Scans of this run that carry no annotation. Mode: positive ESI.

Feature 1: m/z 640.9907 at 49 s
262.027, 51
350.963, 40
420.001, 40
498.102, 44
526.675, 31
553.027, 42
602.029, 86
605.510, 40
617.966, 32
640.997, 100

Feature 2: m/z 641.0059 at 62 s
247.967, 31
329.910, 27
457.784, 33
474.835, 36
516.040, 31
575.020, 27
598.949, 33
602.012, 50
617.958, 27
641.010, 100

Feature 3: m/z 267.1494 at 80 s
85.097, 69
123.079, 76
147.115, 71
156.005, 76
181.079, 60
208.067, 100
209.107, 62
215.150, 83
233.199, 76
245.005, 69

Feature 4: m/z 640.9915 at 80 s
274.866, 26
299.874, 26
414.879, 29
448.064, 43
475.448, 26
508.976, 27
516.966, 26
602.030, 62
602.071, 26
640.998, 100

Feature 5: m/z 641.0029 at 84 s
220.911, 42
316.985, 67
376.976, 47
393.868, 44
455.983, 100
476.429, 47
486.009, 67
505.037, 51
512.097, 56
641.008, 96

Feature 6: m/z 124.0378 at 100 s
75.019, 11
84.958, 13
95.019, 6
97.067, 7
107.084, 7
112.038, 7
113.962, 7
121.033, 9
122.020, 7
124.039, 100

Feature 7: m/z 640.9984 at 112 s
199.063, 28
296.969, 41
352.035, 41
387.058, 31
429.067, 28
563.014, 34
582.036, 36
602.031, 42
636.919, 33
641.000, 100

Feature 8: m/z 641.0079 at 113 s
248.064, 34
313.067, 29
339.004, 31
380.909, 31
475.931, 29
490.866, 59
499.967, 36
503.065, 30
602.024, 60
641.002, 100

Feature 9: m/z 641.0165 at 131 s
221.115, 80
334.736, 90
334.899, 70
444.283, 68
500.349, 88
501.907, 78
502.063, 100
568.542, 65
611.453, 97
619.971, 100

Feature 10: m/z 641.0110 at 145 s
139.074, 57
190.908, 61
248.933, 61
251.152, 57
269.913, 57
353.932, 72
432.952, 85
602.010, 100
602.043, 70
603.024, 72

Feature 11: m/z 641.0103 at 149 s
289.128, 16
298.894, 17
328.929, 16
349.009, 21
463.478, 17
491.073, 16
582.025, 18
602.026, 27
622.019, 19
641.008, 100

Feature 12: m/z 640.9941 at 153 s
143.068, 44
158.116, 35
195.074, 33
225.929, 31
490.969, 30
617.964, 27
622.041, 33
625.015, 33
625.246, 36
641.002, 100

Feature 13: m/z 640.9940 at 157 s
138.074, 15
290.031, 19
436.904, 15
482.521, 15
498.554, 17
551.011, 16
566.280, 15
602.030, 40
633.223, 21
641.003, 100

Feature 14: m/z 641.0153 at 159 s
160.906, 58
180.071, 43
267.032, 43
368.987, 50
478.083, 50
498.171, 57
596.220, 47
602.021, 100
624.655, 48
641.012, 97

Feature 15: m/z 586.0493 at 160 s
278.138, 4
312.970, 4
361.056, 4
383.012, 4
456.012, 4
461.023, 5
476.000, 5
517.577, 4
558.018, 10
586.048, 100

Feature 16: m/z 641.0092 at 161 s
244.948, 17
279.015, 16
286.206, 18
290.954, 18
347.391, 19
426.164, 18
520.091, 21
521.992, 17
602.012, 43
641.002, 100

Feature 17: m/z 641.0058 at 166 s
202.984, 20
268.904, 21
269.952, 21
290.928, 24
464.902, 23
538.660, 22
560.036, 23
602.016, 100
605.522, 28
641.007, 81

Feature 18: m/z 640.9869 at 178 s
242.048, 42
249.054, 44
409.149, 42
413.996, 44
436.517, 44
472.148, 40
528.480, 40
558.767, 53
602.013, 56
640.990, 100

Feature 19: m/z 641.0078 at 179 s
120.080, 39
135.002, 39
255.981, 43
350.922, 40
380.442, 42
557.793, 34
569.887, 49
602.011, 57
602.121, 52
641.009, 100

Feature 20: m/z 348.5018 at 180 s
151.096, 100
189.011, 91
229.038, 52
249.118, 74
264.971, 48
283.008, 59
299.228, 52
304.905, 79
320.982, 65
326.171, 50

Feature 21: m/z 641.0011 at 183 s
239.941, 21
356.005, 20
361.397, 26
364.981, 20
372.380, 29
385.257, 21
517.976, 28
521.434, 23
621.988, 21
641.004, 100

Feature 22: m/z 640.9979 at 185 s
196.086, 28
300.041, 28
420.957, 31
466.957, 23
489.982, 35
580.010, 26
602.035, 81
622.049, 36
626.980, 26
641.003, 100

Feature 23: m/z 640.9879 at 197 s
224.897, 76
238.894, 82
239.947, 100
332.001, 73
339.934, 97
444.517, 73
480.220, 94
481.950, 88
511.427, 91
622.028, 76

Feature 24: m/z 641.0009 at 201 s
280.003, 25
281.812, 28
282.044, 26
328.068, 24
466.474, 24
475.067, 24
578.146, 28
602.004, 28
637.958, 30
641.010, 100

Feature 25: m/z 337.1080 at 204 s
109.096, 11
114.954, 10
154.995, 10
189.059, 9
271.906, 12
290.016, 11
301.857, 8
315.085, 9
327.677, 11
337.104, 100

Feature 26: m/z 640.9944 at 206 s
179.963, 61
277.121, 65
335.114, 55
406.965, 55
433.975, 57
508.896, 55
521.007, 57
533.692, 57
549.472, 55
602.007, 100

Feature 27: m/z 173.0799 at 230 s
93.067, 4
128.989, 3
131.928, 8
132.002, 12
146.994, 5
149.942, 6
150.014, 14
154.998, 4
155.107, 4
173.077, 100

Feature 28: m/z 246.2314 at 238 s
114.021, 64
144.974, 79
149.093, 88
162.984, 73
181.051, 94
197.019, 79
202.081, 79
217.073, 67
228.235, 100
242.073, 70

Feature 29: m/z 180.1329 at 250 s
96.043, 18
97.091, 17
97.991, 25
105.034, 17
128.992, 27
131.038, 19
138.062, 18
147.039, 28
160.091, 18
180.136, 100

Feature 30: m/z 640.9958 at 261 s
161.058, 67
171.103, 56
229.129, 64
265.983, 59
269.065, 92
284.030, 77
290.928, 97
445.786, 100
475.992, 69
593.605, 64

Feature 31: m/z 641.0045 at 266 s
122.069, 29
130.934, 38
281.138, 30
501.014, 37
510.018, 29
563.991, 36
588.069, 42
602.016, 31
622.028, 37
641.000, 100

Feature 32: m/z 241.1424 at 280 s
97.065, 3
182.086, 4
191.068, 3
196.021, 3
199.070, 3
205.012, 3
220.016, 3
223.138, 4
225.108, 4
241.140, 100

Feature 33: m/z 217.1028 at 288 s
119.070, 6
146.996, 8
165.002, 6
174.991, 6
177.005, 9
186.092, 8
193.005, 7
193.125, 12
203.993, 10
217.104, 100

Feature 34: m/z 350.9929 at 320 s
151.097, 14
261.055, 15
297.104, 12
312.990, 11
319.001, 10
332.121, 12
335.150, 12
339.000, 25
340.003, 19
349.196, 100

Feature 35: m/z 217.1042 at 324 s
128.073, 6
128.984, 15
136.090, 10
186.003, 7
191.061, 9
217.105, 100

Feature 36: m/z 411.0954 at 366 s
123.121, 6
157.059, 6
185.112, 8
227.044, 5
243.199, 6
316.099, 8
365.169, 6
392.238, 5
409.304, 5
411.092, 100

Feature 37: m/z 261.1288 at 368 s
97.992, 6
133.101, 6
205.087, 8
228.123, 10
239.034, 7
244.113, 6
261.130, 100

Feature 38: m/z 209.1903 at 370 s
113.065, 14
125.987, 31
151.109, 14
152.116, 28
166.099, 15
185.110, 18
186.009, 16
188.022, 23
206.025, 20
209.190, 100

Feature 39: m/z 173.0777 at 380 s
131.020, 2
131.928, 17
132.889, 2
133.927, 5
143.027, 2
149.940, 12
150.014, 2
151.935, 2
155.001, 2
173.078, 100

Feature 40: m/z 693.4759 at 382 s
182.157, 10
184.076, 25
197.080, 9
302.997, 9
383.078, 9
511.394, 15
622.037, 10
660.978, 9
690.389, 14
693.482, 100

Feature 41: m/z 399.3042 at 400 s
131.965, 35
133.973, 48
229.927, 36
321.212, 51
335.996, 34
357.989, 51
366.997, 62
377.002, 100
377.997, 48
397.353, 34

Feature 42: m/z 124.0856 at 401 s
84.964, 10
124.087, 100

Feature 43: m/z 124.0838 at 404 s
83.058, 8
84.960, 10
113.961, 9
124.085, 100

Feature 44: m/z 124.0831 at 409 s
83.057, 8
106.023, 7
124.085, 100

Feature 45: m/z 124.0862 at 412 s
80.049, 5
83.053, 8
90.951, 7
98.011, 8
113.960, 4
115.941, 8
124.086, 100

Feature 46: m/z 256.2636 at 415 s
83.086, 12
111.116, 6
141.034, 5
146.101, 4
147.080, 4
163.957, 5
173.125, 5
221.030, 4
237.211, 6
256.265, 100

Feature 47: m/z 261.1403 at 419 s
103.072, 50
146.040, 56
172.101, 53
184.128, 100

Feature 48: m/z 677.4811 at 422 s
135.081, 7
139.075, 9
184.074, 12
231.126, 6
254.148, 5
368.380, 6
491.373, 6
513.084, 7
577.523, 5
677.477, 100

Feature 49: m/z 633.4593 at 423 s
101.060, 81
201.078, 68
230.956, 74
259.124, 77
279.113, 81
353.832, 84
455.007, 71
538.780, 77
610.913, 77
624.278, 100

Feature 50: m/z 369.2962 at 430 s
114.072, 7
123.039, 7
131.081, 11
275.252, 8
283.991, 7
307.028, 7
312.756, 7
317.080, 11
327.056, 9
369.292, 100

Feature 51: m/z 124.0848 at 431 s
83.059, 7
96.079, 5
113.966, 8
124.087, 100

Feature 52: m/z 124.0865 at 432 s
115.963, 10
124.086, 100

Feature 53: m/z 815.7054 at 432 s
98.985, 11
183.963, 5
184.073, 100
185.080, 14
559.366, 8
633.518, 7
790.513, 5
812.939, 7
813.346, 5
815.695, 20

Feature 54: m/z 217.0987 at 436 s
133.930, 25
135.926, 100
158.996, 28

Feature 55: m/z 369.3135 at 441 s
113.069, 34
131.081, 100
367.183, 9

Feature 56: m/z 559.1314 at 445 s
287.006, 4
299.076, 3
356.419, 3
371.094, 5
373.100, 7
374.093, 3
461.233, 3
545.485, 3
557.331, 3
559.130, 100

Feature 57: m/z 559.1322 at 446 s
223.048, 4
223.066, 6
224.064, 4
283.040, 5
357.080, 3
371.104, 4
373.089, 10
373.115, 8
374.101, 4
559.132, 100

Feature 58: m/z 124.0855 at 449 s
83.051, 5
96.044, 10
99.947, 4
114.971, 7
121.962, 3
124.085, 100

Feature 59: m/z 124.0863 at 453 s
123.053, 11
124.037, 15
124.086, 100

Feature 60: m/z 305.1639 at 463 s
107.062, 59
137.057, 39
200.854, 41
265.192, 63
269.047, 44
303.125, 56
303.155, 100

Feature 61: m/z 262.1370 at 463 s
135.004, 100

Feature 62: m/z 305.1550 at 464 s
218.867, 5
218.892, 6
247.134, 5
248.046, 8
295.028, 6
303.159, 13
305.158, 100

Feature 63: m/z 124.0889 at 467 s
107.061, 3
124.086, 100

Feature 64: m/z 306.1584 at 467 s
179.085, 30
188.857, 26
212.196, 35
223.100, 27
288.206, 30
306.157, 100

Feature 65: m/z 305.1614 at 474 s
175.086, 43
244.886, 35
262.835, 100
266.189, 70
303.149, 57
303.251, 37

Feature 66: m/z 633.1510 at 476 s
283.142, 8
291.212, 8
323.100, 8
361.040, 8
371.089, 7
373.100, 16
475.260, 8
630.304, 10
631.577, 15
633.147, 100

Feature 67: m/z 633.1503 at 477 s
223.066, 6
225.045, 7
287.011, 4
301.058, 4
355.073, 5
371.100, 7
373.099, 15
374.103, 4
631.578, 4
633.151, 100

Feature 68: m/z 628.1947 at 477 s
223.063, 49
225.043, 23
281.052, 24
285.012, 26
299.053, 22
355.070, 67
356.068, 29
371.102, 100
372.111, 20
625.031, 17

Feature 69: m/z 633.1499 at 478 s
223.063, 5
224.062, 5
225.062, 4
356.071, 4
371.103, 8
372.102, 8
373.100, 7
445.121, 4
631.574, 4
633.152, 100

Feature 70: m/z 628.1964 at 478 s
223.064, 57
266.997, 33
281.052, 30
299.061, 34
355.068, 62
356.068, 31
371.101, 100
372.104, 47
373.097, 23
625.038, 28

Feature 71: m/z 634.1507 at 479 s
110.058, 30
144.078, 32
227.037, 30
373.094, 37
374.097, 42
614.023, 38
631.574, 52
631.615, 44
632.577, 62
634.147, 100

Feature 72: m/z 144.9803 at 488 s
121.965, 100
123.960, 5
131.960, 87
133.960, 6
144.982, 65

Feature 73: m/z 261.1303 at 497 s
243.096, 6
243.885, 3
261.129, 100

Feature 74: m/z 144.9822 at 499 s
121.965, 100
131.960, 87
133.960, 13
144.980, 25

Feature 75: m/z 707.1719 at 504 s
80.948, 10
223.068, 11
283.048, 6
343.016, 6
356.072, 6
371.104, 7
372.101, 10
373.101, 10
704.627, 13
707.167, 100

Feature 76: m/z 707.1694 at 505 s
268.003, 4
283.049, 4
356.067, 5
357.066, 6
358.073, 4
372.099, 5
373.097, 6
447.115, 5
704.614, 4
707.169, 100

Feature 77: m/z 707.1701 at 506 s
249.840, 7
276.990, 8
341.013, 8
371.100, 17
372.100, 7
373.095, 8
429.085, 9
431.087, 10
705.626, 10
707.170, 100

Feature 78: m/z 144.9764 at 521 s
121.965, 100
131.961, 94

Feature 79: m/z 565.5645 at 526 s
281.292, 16
282.279, 92
283.282, 14
299.302, 16
310.312, 75
311.311, 24
327.332, 21
562.568, 57
563.571, 23
565.570, 100

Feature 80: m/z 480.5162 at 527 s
100.992, 9
137.057, 7
263.169, 7
309.093, 6
311.206, 7
333.041, 11
422.243, 6
478.404, 8
478.991, 6
480.517, 100

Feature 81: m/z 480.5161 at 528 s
113.129, 9
141.046, 8
190.898, 7
201.054, 7
256.272, 21
286.028, 9
302.801, 6
309.122, 8
351.132, 6
480.516, 100

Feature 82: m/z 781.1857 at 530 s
223.063, 9
225.044, 14
281.048, 8
282.051, 8
299.080, 10
355.077, 13
357.069, 15
371.104, 18
373.098, 24
781.191, 100

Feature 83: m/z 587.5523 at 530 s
167.048, 10
183.987, 13
190.899, 9
203.076, 10
357.255, 9
455.990, 12
475.992, 15
477.354, 8
558.020, 36
587.549, 100

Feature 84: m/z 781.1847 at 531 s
223.064, 10
248.983, 10
297.084, 11
299.082, 7
355.071, 8
371.099, 12
372.091, 11
372.114, 7
610.093, 7
781.193, 100

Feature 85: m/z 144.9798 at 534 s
121.965, 96
123.970, 12
131.960, 100
132.959, 8
133.964, 7
144.980, 51

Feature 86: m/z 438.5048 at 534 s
98.982, 10
109.095, 6
123.043, 10
162.900, 10
210.131, 6
295.146, 6
325.023, 7
436.251, 7
436.285, 8
438.505, 100

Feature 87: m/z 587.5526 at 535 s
109.075, 4
248.918, 4
267.936, 4
281.323, 6
322.066, 4
540.058, 4
558.020, 17
585.544, 5
586.051, 23
587.549, 100

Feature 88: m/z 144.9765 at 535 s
121.966, 100
123.965, 11
131.962, 71
144.980, 28

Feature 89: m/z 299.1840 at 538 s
174.125, 7
193.121, 9
211.132, 6
213.105, 8
235.898, 6
270.144, 6
275.984, 7
282.240, 8
283.174, 9
299.181, 100

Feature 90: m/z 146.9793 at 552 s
121.066, 5
123.963, 100
131.959, 8
132.967, 6
133.959, 99
146.977, 38

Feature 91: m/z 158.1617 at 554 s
115.962, 100
139.057, 57

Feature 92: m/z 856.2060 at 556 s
152.086, 15
174.082, 17
175.135, 16
187.143, 16
268.001, 16
283.050, 21
357.065, 27
361.027, 20
373.096, 19
856.203, 100

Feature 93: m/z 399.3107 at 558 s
80.058, 6
115.972, 5
119.074, 5
221.936, 5
227.926, 6
246.918, 5
284.800, 4
397.185, 6
397.250, 11
399.305, 100

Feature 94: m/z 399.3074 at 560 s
126.965, 10
128.951, 9
247.949, 10
264.954, 14
268.963, 10
330.940, 10
378.025, 10
397.290, 15
397.346, 11
399.308, 100

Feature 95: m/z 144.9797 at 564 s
121.964, 100
123.963, 6
131.961, 67
144.981, 40

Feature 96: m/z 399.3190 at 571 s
97.095, 73
115.967, 76
183.099, 100
193.082, 73
209.080, 88
251.121, 73
312.154, 79
332.946, 73
333.981, 76
397.182, 85

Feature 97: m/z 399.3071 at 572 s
117.956, 34
151.039, 9
187.973, 8
190.907, 16
236.838, 8
251.150, 8
365.966, 11
391.997, 8
397.192, 16
399.311, 100

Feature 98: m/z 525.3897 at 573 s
80.947, 11
190.901, 37
191.906, 9
217.121, 8
355.021, 8
377.216, 10
477.299, 8
522.572, 11
522.604, 10
525.391, 100

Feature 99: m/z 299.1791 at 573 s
83.085, 70
101.060, 70
123.038, 62
129.986, 57
184.887, 46
252.136, 49
253.184, 100
297.131, 62
297.175, 54

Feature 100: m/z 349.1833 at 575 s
89.061, 6
118.949, 5
181.048, 6
247.888, 7
286.090, 6
305.943, 6
322.061, 5
324.828, 6
347.171, 10
349.184, 100

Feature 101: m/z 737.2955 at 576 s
117.090, 9
232.114, 10
305.241, 8
311.123, 7
340.219, 11
441.346, 8
569.328, 11
569.385, 100
570.380, 38
619.760, 7

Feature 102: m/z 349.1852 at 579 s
80.944, 5
98.983, 4
121.099, 6
192.037, 7
252.164, 6
327.190, 6
347.161, 12
349.183, 100

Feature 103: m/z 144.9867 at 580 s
121.965, 100
123.963, 6
131.960, 65

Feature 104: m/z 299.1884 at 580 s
175.993, 54
177.106, 83
177.140, 60
179.069, 94
195.164, 63
230.127, 54
253.172, 77
257.048, 100
261.055, 100
280.038, 57

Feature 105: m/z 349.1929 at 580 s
81.069, 64
115.962, 62
123.080, 51
193.070, 46
215.038, 49
253.083, 69
310.991, 59
346.998, 54
347.185, 100
347.241, 85

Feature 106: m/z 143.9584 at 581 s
121.964, 100
131.960, 52

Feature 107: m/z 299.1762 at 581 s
124.085, 61
171.105, 56
181.058, 47
229.001, 47
229.089, 78
251.959, 50
253.175, 100
254.248, 56
265.145, 61
283.170, 56

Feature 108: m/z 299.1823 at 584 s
133.088, 3
212.054, 3
239.133, 7
245.903, 5
261.214, 5
274.968, 3
283.172, 10
297.219, 3
297.245, 4
299.181, 100

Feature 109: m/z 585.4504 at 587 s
80.946, 7
137.060, 10
192.926, 7
225.931, 7
251.127, 12
279.115, 10
337.154, 9
416.776, 9
558.007, 13
585.448, 100

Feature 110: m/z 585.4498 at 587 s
206.106, 4
223.023, 4
237.109, 5
245.951, 9
253.115, 5
451.200, 5
475.997, 6
558.018, 13
583.417, 7
585.451, 100

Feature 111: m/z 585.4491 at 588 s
80.939, 2
130.069, 2
181.953, 2
248.867, 3
250.973, 2
253.102, 2
455.987, 2
558.004, 4
559.017, 2
585.451, 100

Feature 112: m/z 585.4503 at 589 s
190.896, 3
245.067, 2
253.145, 2
259.030, 2
414.972, 2
420.198, 2
530.398, 4
558.005, 3
559.019, 4
585.450, 100

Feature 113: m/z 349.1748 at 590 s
203.105, 79
259.167, 96
273.149, 64
282.894, 71
291.122, 71
309.006, 64
316.133, 100
317.157, 93
347.174, 93
347.214, 96

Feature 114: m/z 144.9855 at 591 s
121.966, 100
123.964, 9
131.961, 61

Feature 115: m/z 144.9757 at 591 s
121.965, 100
123.965, 7
131.962, 58
133.955, 5

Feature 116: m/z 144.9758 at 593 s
121.965, 100
123.962, 8
131.962, 55
133.953, 4

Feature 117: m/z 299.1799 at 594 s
90.976, 13
122.083, 11
184.890, 6
190.039, 7
209.056, 9
253.171, 7
283.179, 6
295.790, 6
297.165, 7
299.182, 100

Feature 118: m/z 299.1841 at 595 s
137.133, 6
139.984, 6
150.928, 8
151.079, 9
213.138, 8
215.066, 9
253.176, 6
280.147, 6
297.217, 8
299.181, 100

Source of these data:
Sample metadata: blank injection
